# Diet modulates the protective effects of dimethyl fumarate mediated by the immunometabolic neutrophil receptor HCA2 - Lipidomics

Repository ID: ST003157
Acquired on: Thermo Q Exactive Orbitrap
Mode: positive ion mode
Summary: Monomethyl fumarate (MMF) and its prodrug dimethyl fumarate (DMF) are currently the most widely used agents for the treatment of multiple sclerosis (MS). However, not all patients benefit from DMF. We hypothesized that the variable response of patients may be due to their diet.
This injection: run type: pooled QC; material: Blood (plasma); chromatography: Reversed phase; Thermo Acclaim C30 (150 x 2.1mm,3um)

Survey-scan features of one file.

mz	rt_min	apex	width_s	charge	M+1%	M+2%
899.266	6.58	6.5e5	57	1	73	-
884.591	6.58	5.8e5	45	3	130	-
439.378	6.58	2.8e5	10	1	34	-
732.504	6.58	2.6e5	17	3	117	-
479.371	6.61	5.8e6	10	1	29	5
828.555	6.61	2.7e6	17	1	55	-
935.754	6.61	1.0e6	10	1	61	25
869.915	6.61	4.1e5	55	3	138	-
850.537	6.61	3.8e5	18	1	51	-
495.345	6.61	3.3e5	11	-	-	-
567.439	6.61	3.2e5	15	1	41	-
717.829	6.61	2.7e5	15	3	118	-
871.256	6.61	2.2e5	35	-	-	-
594.450	6.63	2.8e6	13	1	34	6
447.345	6.63	1.2e6	24	1	28	-
616.432	6.63	5.4e5	13	1	38	-
712.534	6.63	4.8e5	10	1	35	-
717.555	6.66	2.9e6	11	1	42	10
739.537	6.66	7.8e5	11	-	-	-
855.908	6.68	3.3e5	40	-	-	-
703.153	6.68	2.2e5	20	3	85	-
620.492	6.71	6.1e5	10	-	-	-
836.239	6.71	3.2e5	15	3	86	-
588.437	6.71	2.5e5	18	1	34	-
664.457	6.71	2.4e5	10	1	40	-
642.474	6.71	2.3e5	10	1	52	-
566.455	6.74	1.5e6	16	1	31	7
1261.764	6.74	6.4e5	10	1	65	31
1283.746	6.74	3.8e5	10	1	61	28
878.570	6.77	3.5e6	11	1	58	17
469.329	6.77	1.0e6	9	1	34	-
821.228	6.77	3.7e5	15	3	137	-
693.528	6.77	3.1e5	15	-	-	-
841.232	6.77	2.2e5	52	1	27	-
728.522	6.79	2.8e6	21	1	43	-
1023.703	6.79	2.6e5	17	2	122	-
876.477	6.79	2.2e5	9	1	61	-
832.513	6.83	9.0e5	12	1	58	-
855.239	6.83	2.8e5	58	1	64	23
647.504	6.83	2.8e5	12	1	53	-
835.903	6.83	2.7e5	17	1	58	-
855.501	6.83	2.1e5	12	-	-	-
802.594	6.86	8.2e5	20	-	-	-
806.886	6.86	7.1e5	15	3	78	-
599.428	6.86	6.4e5	10	-	-	-
750.505	6.86	5.5e5	22	-	-	-
900.553	6.86	5.4e5	17	1	56	-
1001.686	6.86	3.7e5	23	2	128	-
765.513	6.89	2.2e6	12	1	38	10
901.487	6.89	5.2e5	12	1	50	-
817.642	6.89	4.9e5	14	1	45	-
657.532	6.89	4.4e5	12	-	-	-
755.485	6.89	4.1e5	12	-	-	-
969.475	6.89	3.2e5	9	-	-	-
1042.526	6.89	2.7e5	9	-	-	-
469.364	6.89	2.4e5	15	-	-	-
800.519	6.94	5.9e6	13	1	52	-
772.548	6.94	2.9e6	17	1	49	-
794.530	6.94	1.1e6	17	1	39	-
868.507	6.94	9.3e5	13	1	40	-
638.452	6.94	7.8e5	12	1	37	-
512.467	6.94	6.7e5	15	1	34	-
713.498	6.94	6.4e5	12	1	47	-
791.876	6.94	6.4e5	20	3	134	-
808.586	6.94	5.4e5	20	1	42	-
782.501	6.94	3.4e5	23	-	-	-
816.493	6.94	3.2e5	16	-	-	-
844.547	6.94	2.2e5	20	-	-	-
783.591	6.98	1.7e6	11	1	55	20
788.546	6.98	1.3e6	8	1	48	-
810.527	6.98	1.2e6	11	-	-	-
822.562	6.98	1.0e6	30	1	53	-
777.200	6.98	6.7e5	22	1	59	-
979.673	6.98	4.6e5	20	2	111	-
1540.831	6.98	2.9e5	11	-	-	-
846.562	6.98	2.9e5	39	1	62	-
840.563	6.98	2.6e5	74	3	133	-
751.508	6.98	2.5e5	33	-	-	-
462.266	6.98	2.2e5	11	-	-	-
608.464	7.03	3.2e6	14	1	39	7
1210.811	7.03	2.4e6	14	1	76	30
768.475	7.03	2.0e6	17	1	43	-
1215.767	7.03	1.4e6	11	1	83	-
748.548	7.03	1.3e6	17	-	-	-
521.380	7.03	8.8e5	11	-	-	-
716.460	7.03	8.5e5	14	-	-	-
630.446	7.03	8.4e5	14	-	-	-
480.277	7.03	6.7e5	11	-	-	-
641.414	7.03	4.7e5	14	-	-	-
770.530	7.03	4.2e5	20	1	56	-
836.463	7.03	2.6e5	22	-	-	-
876.549	7.08	1.3e7	14	1	54	-
1394.774	7.08	7.7e6	11	1	80	33
1389.819	7.08	6.6e6	11	1	73	34
894.521	7.08	1.4e6	21	1	59	-
944.537	7.08	1.3e6	14	1	55	-
1416.755	7.08	1.3e6	14	1	80	-
762.526	7.08	1.1e6	19	3	118	-
777.869	7.08	9.1e5	17	-	-	-
599.502	7.08	9.1e5	14	-	-	-
719.873	7.08	5.9e5	11	2	85	-
842.509	7.08	5.7e5	19	1	68	-
892.524	7.08	5.5e5	14	-	-	-
957.659	7.08	4.9e5	20	2	126	-
879.559	7.08	4.7e5	11	-	-	-
786.598	7.08	3.0e5	44	-	-	-
1113.260	7.08	2.6e5	19	2	112	-
785.464	7.08	2.4e5	22	-	-	-
758.446	7.08	2.2e5	17	-	-	-
826.534	7.12	1.4e7	19	1	47	-
705.552	7.12	4.6e6	17	1	44	10
798.563	7.12	2.9e6	22	1	58	-
739.512	7.12	1.2e6	17	1	40	-
494.565	7.12	1.1e6	9	-	-	-
727.535	7.12	1.0e6	11	-	-	-
1424.092	7.12	8.5e5	9	-	-	-
683.547	7.12	8.1e5	11	1	33	-
820.545	7.12	7.5e5	24	-	-	-
935.646	7.12	5.3e5	14	2	75	-
808.513	7.12	3.5e5	17	-	-	-
767.540	7.12	2.8e5	14	-	-	-
726.503	7.17	1.2e7	16	1	45	-
874.555	7.17	2.1e6	14	1	41	-
791.527	7.17	2.1e6	14	1	37	-
747.850	7.17	8.4e5	17	3	123	-
896.535	7.17	8.3e5	14	1	38	-
664.466	7.17	8.0e5	11	-	-	-
719.568	7.17	6.6e5	14	-	-	-
1527.084	7.17	5.9e5	11	1	104	-
742.477	7.17	5.1e5	14	-	-	-
1428.057	7.17	4.8e5	8	-	-	-
701.609	7.17	3.7e5	11	-	-	-
1090.743	7.17	3.4e5	31	2	130	-
995.488	7.17	3.2e5	31	-	-	-
794.491	7.22	1.5e6	19	1	37	-
634.479	7.22	1.2e6	16	1	34	-
1169.713	7.22	1.1e6	13	1	58	-
1430.834	7.22	9.9e5	10	1	84	-
1452.816	7.22	5.8e5	10	-	-	-
927.499	7.22	5.5e5	39	-	-	-
859.516	7.22	4.9e5	16	-	-	-
881.587	7.22	4.6e5	13	-	-	-
913.630	7.22	4.3e5	24	2	64	-
1477.067	7.22	4.3e5	10	1	116	-
1530.043	7.22	4.1e5	13	1	85	-
647.503	7.22	3.9e5	11	-	-	-
1112.757	7.22	3.7e5	14	1	80	-
958.620	7.22	3.5e5	17	2	96	-
1480.027	7.22	3.1e5	24	1	88	-
1458.048	7.22	3.0e5	17	-	-	-
716.520	7.22	2.8e5	19	-	-	-
737.580	7.22	2.4e5	10	-	-	-
1581.071	7.22	2.4e5	14	-	-	-
757.545	7.26	2.3e6	16	-	-	-
1105.694	7.26	8.2e5	13	-	-	-
1153.720	7.26	7.0e5	10	1	67	-
1083.713	7.26	6.0e5	19	1	67	-
598.490	7.26	2.4e5	27	-	-	-
844.505	7.31	2.8e6	16	1	55	-
694.523	7.31	1.1e6	13	-	-	-
733.174	7.31	7.9e5	19	3	145	-
792.495	7.31	7.6e5	13	1	43	-
754.608	7.31	6.6e5	13	-	-	-
1243.750	7.31	5.1e5	10	1	78	-
654.529	7.31	3.6e5	10	-	-	-
754.594	7.31	3.4e5	10	-	-	-
738.504	7.31	3.1e5	13	-	-	-
718.498	7.34	1.1e6	17	3	82	-
829.678	7.34	7.9e5	19	-	-	-
850.593	7.34	7.1e5	22	1	61	-
728.519	7.34	6.2e5	22	-	-	-
812.520	7.34	5.4e5	14	-	-	-
1398.807	7.34	3.9e5	13	-	-	-
858.522	7.34	3.4e5	10	-	-	-
851.659	7.34	2.8e5	17	-	-	-
872.575	7.34	2.6e5	17	-	-	-
774.563	7.39	8.1e6	17	1	45	11
920.537	7.39	6.4e6	14	1	51	17
630.445	7.39	4.6e6	14	1	39	-
830.649	7.39	2.0e6	14	-	-	-
1682.110	7.39	1.8e6	9	1	95	63
796.545	7.39	1.7e6	14	1	45	-
590.479	7.39	1.3e6	9	-	-	-
1606.079	7.39	1.1e6	11	1	83	-
762.504	7.39	1.1e6	11	1	53	-
988.524	7.39	1.0e6	14	1	40	-
1556.061	7.39	9.6e5	20	1	91	-
910.507	7.39	9.1e5	17	1	47	-
830.675	7.39	8.9e5	17	-	-	-
703.823	7.39	7.6e5	22	3	132	-
937.526	7.39	7.2e5	14	-	-	-
1068.729	7.39	7.0e5	14	2	111	-
1056.512	7.39	5.3e5	11	-	-	-
889.617	7.39	4.8e5	14	-	-	-
839.600	7.39	4.6e5	12	-	-	-
861.494	7.39	4.4e5	19	1	87	-
803.662	7.39	4.4e5	17	-	-	-
621.487	7.39	4.0e5	11	-	-	-
914.597	7.39	3.6e5	11	2	138	-
936.608	7.39	2.7e5	30	2	117	-
801.646	7.39	2.2e5	17	-	-	-
870.521	7.44	4.9e6	17	1	51	13
1582.079	7.44	4.6e6	15	1	110	-
727.574	7.44	4.4e6	18	1	37	-
1632.093	7.44	2.9e6	12	1	103	64
1611.114	7.44	2.8e6	12	1	59	-
868.522	7.44	2.1e6	14	1	56	-
742.536	7.44	2.1e6	18	1	40	-
818.507	7.44	1.7e6	15	1	61	-
1660.129	7.44	1.5e6	12	1	127	-
749.555	7.44	1.3e6	17	1	38	-
1046.718	7.44	1.2e6	17	2	82	-
1192.306	7.44	1.1e6	9	-	-	-
938.506	7.44	7.8e5	15	1	46	-
777.587	7.44	6.5e5	12	1	49	-
1506.046	7.44	5.3e5	17	1	114	-
764.517	7.44	5.1e5	17	-	-	-
860.490	7.44	5.0e5	15	-	-	-
1388.009	7.44	3.4e5	17	-	-	-
990.185	7.44	3.2e5	15	-	-	-
935.556	7.44	3.0e5	15	-	-	-
1012.199	7.44	2.4e5	12	-	-	-
820.506	7.50	6.2e6	15	1	42	15
798.562	7.50	3.1e6	15	1	67	-
1532.061	7.50	3.1e6	12	1	106	-
1510.078	7.50	2.7e6	20	1	116	-
1460.067	7.50	2.6e6	9	1	72	-
1482.047	7.50	2.5e6	17	1	97	69
677.558	7.50	2.3e6	12	1	40	-
768.493	7.50	2.3e6	15	1	47	-
1024.706	7.50	1.3e6	20	2	94	-
888.491	7.50	1.2e6	12	-	-	-
429.371	7.50	1.1e6	31	1	38	-
1168.304	7.50	9.7e5	28	-	-	-
837.493	7.50	7.2e5	21	1	45	-
699.539	7.50	6.7e5	12	-	-	-
848.575	7.50	6.5e5	31	1	38	-
693.445	7.50	5.4e5	15	-	-	-
1143.295	7.50	5.1e5	12	-	-	-
810.592	7.50	4.8e5	12	-	-	-
834.520	7.50	4.0e5	17	-	-	-
892.582	7.50	2.9e5	17	2	125	-
623.502	7.54	4.2e6	12	1	49	-
900.556	7.54	2.0e6	15	-	-	-
1475.841	7.54	1.3e6	12	-	-	-
1491.866	7.54	1.1e6	8	-	-	-
445.366	7.54	8.4e5	28	-	-	-
820.544	7.54	7.1e5	15	-	-	-
801.580	7.54	6.3e5	48	-	-	-
689.148	7.54	5.9e5	36	3	112	-
884.533	7.54	4.9e5	28	-	-	-
674.472	7.54	4.7e5	20	-	-	-
765.525	7.59	5.3e5	22	-	-	-
846.521	7.64	8.3e6	18	1	48	12
721.584	7.64	6.3e6	16	1	48	-
1534.078	7.64	6.2e6	16	1	101	106
880.582	7.64	4.5e6	16	1	62	-
1558.078	7.64	3.4e6	22	1	97	-
1508.062	7.64	3.1e6	12	1	75	-
794.510	7.64	2.7e6	18	1	55	-
814.534	7.64	2.6e6	12	1	56	-
1486.080	7.64	2.0e6	12	1	114	-
1002.693	7.64	1.6e6	24	2	96	-
825.585	7.64	1.3e6	16	-	-	-
824.577	7.64	1.1e6	33	-	-	-
743.568	7.64	1.1e6	12	-	-	-
1156.806	7.64	1.1e6	12	-	-	-
1168.808	7.64	1.1e6	16	2	86	-
1250.743	7.64	9.7e5	12	-	-	-
863.507	7.64	8.1e5	16	-	-	-
1205.814	7.64	7.3e5	13	-	-	-
836.494	7.64	7.2e5	13	-	-	-
982.496	7.64	4.3e5	25	-	-	-
1180.306	7.64	4.2e5	28	2	142	-
1512.096	7.68	6.9e6	16	1	89	46
803.602	7.68	5.0e6	13	1	44	16
1517.101	7.68	2.3e6	13	1	88	-
1652.081	7.68	2.0e6	16	1	151	-
1181.314	7.68	1.8e6	16	2	175	-
804.044	7.68	1.8e6	16	-	-	-
1495.119	7.68	1.7e6	13	-	-	-
980.680	7.68	1.6e6	22	2	117	-
1445.105	7.68	1.5e6	13	-	-	-
1597.098	7.68	1.4e6	13	1	108	-
1621.097	7.68	1.2e6	19	-	-	-
1193.312	7.68	1.2e6	28	2	135	-
1602.073	7.68	9.8e5	27	1	97	86
1658.105	7.68	9.7e5	9	-	-	-
835.602	7.68	8.4e5	13	-	-	-
1170.824	7.68	8.0e5	19	-	-	-
1597.599	7.68	7.7e5	21	2	190	-
1571.086	7.68	7.5e5	22	2	102	-
815.598	7.68	6.0e5	16	-	-	-
896.535	7.74	1.0e7	16	1	49	13
844.521	7.74	3.7e6	19	1	57	-
1206.321	7.74	3.7e6	13	2	152	-
1608.092	7.74	3.3e6	19	1	128	-
788.519	7.74	2.5e6	16	1	53	-
692.521	7.74	2.4e6	19	1	50	-
738.504	7.74	2.2e6	13	-	-	-
1232.836	7.74	2.2e6	16	-	-	-
549.487	7.74	2.0e6	16	1	41	-
1585.600	7.74	1.9e6	13	-	-	-
756.496	7.74	1.8e6	19	-	-	-
829.045	7.74	9.4e5	13	-	-	-
964.521	7.74	9.3e5	16	-	-	-
1215.306	7.74	9.3e5	16	-	-	-
597.484	7.74	9.3e5	16	-	-	-
1627.074	7.74	8.7e5	19	-	-	-
1621.604	7.74	8.4e5	19	-	-	-
887.510	7.74	7.3e5	31	-	-	-
1032.510	7.74	4.2e5	13	-	-	-
734.575	7.80	2.9e6	13	-	-	-
840.549	7.80	1.2e6	13	-	-	-
865.620	7.80	8.6e5	16	-	-	-
1218.321	7.80	8.4e5	31	2	163	-
719.458	7.80	7.6e5	16	-	-	-
1578.080	7.80	4.4e5	28	-	-	-
881.513	7.85	1.2e7	11	1	52	14
818.566	7.85	9.5e6	19	1	52	15
764.557	7.85	6.6e6	13	1	47	-
903.496	7.85	4.5e6	9	-	-	-
1639.066	7.85	2.8e6	22	1	79	-
1735.082	7.85	2.8e6	16	-	-	-
1615.065	7.85	2.4e6	15	1	137	-
958.664	7.85	2.0e6	23	2	80	-
1661.051	7.85	1.7e6	19	1	76	-
1709.056	7.85	1.1e6	13	-	-	-
859.530	7.91	1.1e7	11	1	53	16
718.537	7.91	6.3e6	15	1	38	11
1685.051	7.91	3.1e6	15	1	86	105
1741.038	7.91	2.7e6	11	1	58	-
715.574	7.91	1.5e6	15	1	56	-
936.651	7.91	9.3e5	29	2	136	-
1648.077	7.91	8.9e5	15	-	-	-
1674.065	7.91	6.8e5	35	-	-	-
1602.582	7.91	6.5e5	23	-	-	-
1538.112	7.95	1.2e7	16	1	100	50
1641.087	7.95	7.3e6	13	1	105	51
1610.106	7.95	5.6e6	29	1	94	-
1560.093	7.95	5.4e6	19	1	97	-
1195.328	7.95	5.3e6	16	2	132	-
1663.066	7.95	4.7e6	13	1	106	91
738.541	7.95	3.2e6	13	1	37	-
1208.334	7.95	2.1e6	25	-	-	-
1598.610	7.95	1.8e6	19	1	97	-
1599.116	7.95	1.6e6	29	2	105	-
790.570	7.95	1.5e6	16	1	48	-
1194.322	7.95	1.4e6	28	2	105	-
1573.602	7.95	1.1e6	23	2	239	-
1635.580	7.95	9.0e5	20	1	160	105
1699.064	7.95	8.6e5	23	-	-	-
714.506	7.95	8.2e5	16	-	-	-
1246.301	7.95	7.1e5	33	-	-	-
1678.085	7.95	6.5e5	25	-	-	-
1622.600	7.95	6.3e5	19	1	116	-
1258.810	7.95	4.5e5	31	-	-	-
782.493	7.99	1.1e7	12	1	48	-
782.643	7.99	8.7e6	12	1	48	-
782.508	7.99	7.9e6	12	1	53	-
872.536	7.99	7.0e6	26	1	52	16
1667.104	7.99	6.2e6	12	1	92	57
885.546	7.99	4.6e6	16	1	56	20
1689.084	7.99	4.3e6	12	1	91	61
1638.147	7.99	4.1e6	19	1	101	-
1550.111	7.99	3.8e6	12	1	83	35
586.436	7.99	3.8e6	12	1	36	-
782.471	7.99	3.7e6	12	1	46	-
820.523	7.99	3.4e6	19	1	55	-
805.052	7.99	2.1e6	16	1	33	-
1711.069	7.99	1.9e6	19	1	79	-
1660.130	7.99	1.9e6	10	-	-	-
1182.825	7.99	1.8e6	16	2	92	-
1572.092	7.99	1.7e6	10	1	116	-
1654.094	7.99	1.6e6	29	1	100	-
782.686	7.99	1.5e6	12	-	-	-
1184.335	7.99	1.4e6	12	2	116	-
1576.119	7.99	1.3e6	12	-	-	-
794.057	7.99	1.3e6	12	-	-	-
745.477	7.99	1.3e6	12	-	-	-
914.636	7.99	1.1e6	23	2	118	-
1629.089	7.99	1.1e6	35	-	-	-
1208.834	7.99	9.1e5	23	-	-	-
1744.059	7.99	9.0e5	10	-	-	-
940.523	7.99	8.9e5	23	1	63	-
1650.590	7.99	8.3e5	19	-	-	-
911.614	7.99	7.3e5	14	-	-	-
1687.571	7.99	7.2e5	19	-	-	-
1693.094	7.99	7.2e5	23	-	-	-
1258.311	7.99	7.0e5	30	-	-	-
1547.085	7.99	6.9e5	29	-	-	-
1363.015	7.99	6.2e5	16	-	-	-
573.487	7.99	5.0e5	23	-	-	-
862.505	7.99	4.4e5	20	-	-	-
907.530	8.06	4.2e6	16	1	58	19
790.534	8.06	4.0e6	17	1	58	-
764.522	8.06	3.2e6	14	-	-	-
664.527	8.06	2.6e6	16	1	32	-
1617.088	8.06	2.5e6	14	1	112	45
810.599	8.06	1.3e6	14	-	-	-
